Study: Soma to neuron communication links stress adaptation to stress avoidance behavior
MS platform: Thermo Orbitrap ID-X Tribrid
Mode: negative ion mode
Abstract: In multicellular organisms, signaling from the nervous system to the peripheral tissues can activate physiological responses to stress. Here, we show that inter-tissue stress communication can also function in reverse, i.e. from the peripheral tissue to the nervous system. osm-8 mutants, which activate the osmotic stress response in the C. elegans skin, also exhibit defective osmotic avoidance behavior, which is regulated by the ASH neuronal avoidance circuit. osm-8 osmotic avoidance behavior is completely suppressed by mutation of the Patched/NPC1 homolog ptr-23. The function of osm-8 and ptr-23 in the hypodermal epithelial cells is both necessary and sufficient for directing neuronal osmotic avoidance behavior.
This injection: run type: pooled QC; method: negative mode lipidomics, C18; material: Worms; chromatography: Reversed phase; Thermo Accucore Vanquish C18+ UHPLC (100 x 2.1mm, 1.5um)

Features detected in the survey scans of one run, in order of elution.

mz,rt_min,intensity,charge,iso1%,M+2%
676.5274,15.25,2.3e5,1,36,-
802.5959,15.25,9.6e4,-,-,-
397.2592,15.25,5.1e4,-,-,-
543.2806,15.25,4.9e4,-,-,-
743.6052,15.25,4.8e4,-,-,-
929.6560,15.27,2.9e5,1,62,-
814.5955,15.27,2.5e5,1,52,-
838.5569,15.27,2.1e5,1,62,-
815.5433,15.27,1.3e5,1,51,-
704.5096,15.27,9.5e4,-,-,-
591.3020,15.27,6.5e4,-,-,-
515.3222,15.27,5.6e4,-,-,-
323.1498,15.27,5.6e4,-,-,-
469.2440,15.27,5.1e4,-,-,-
415.1606,15.27,5.0e4,-,-,-
613.4863,15.30,4.1e5,-,-,-
833.6097,15.30,1.8e5,1,40,-
503.2858,15.30,1.3e5,-,-,-
851.6311,15.30,5.4e4,-,-,-
409.3318,15.30,5.1e4,-,-,-
587.3069,15.30,4.4e4,-,-,-
820.6062,15.32,2.3e5,1,50,-
1489.1040,15.32,7.0e4,-,-,-
577.3229,15.32,5.6e4,-,-,-
521.4934,15.32,4.8e4,-,-,-
459.2959,15.32,4.6e4,-,-,-
507.2805,15.32,4.6e4,-,-,-
603.3019,15.32,4.3e4,-,-,-
812.5414,15.35,1.3e5,-,-,-
531.2808,15.35,9.7e4,-,-,-
453.3582,15.35,4.5e4,-,-,-
483.3322,15.35,4.3e4,-,-,-
908.6370,15.37,1.9e5,1,66,-
859.6500,15.37,1.4e5,-,-,-
850.6288,15.37,1.0e5,-,-,-
591.3384,15.37,5.6e4,-,-,-
267.1600,15.37,4.5e4,-,-,-
713.5356,15.40,4.2e5,-,-,-
523.5091,15.40,3.1e5,1,37,-
887.6816,15.40,2.5e5,1,49,-
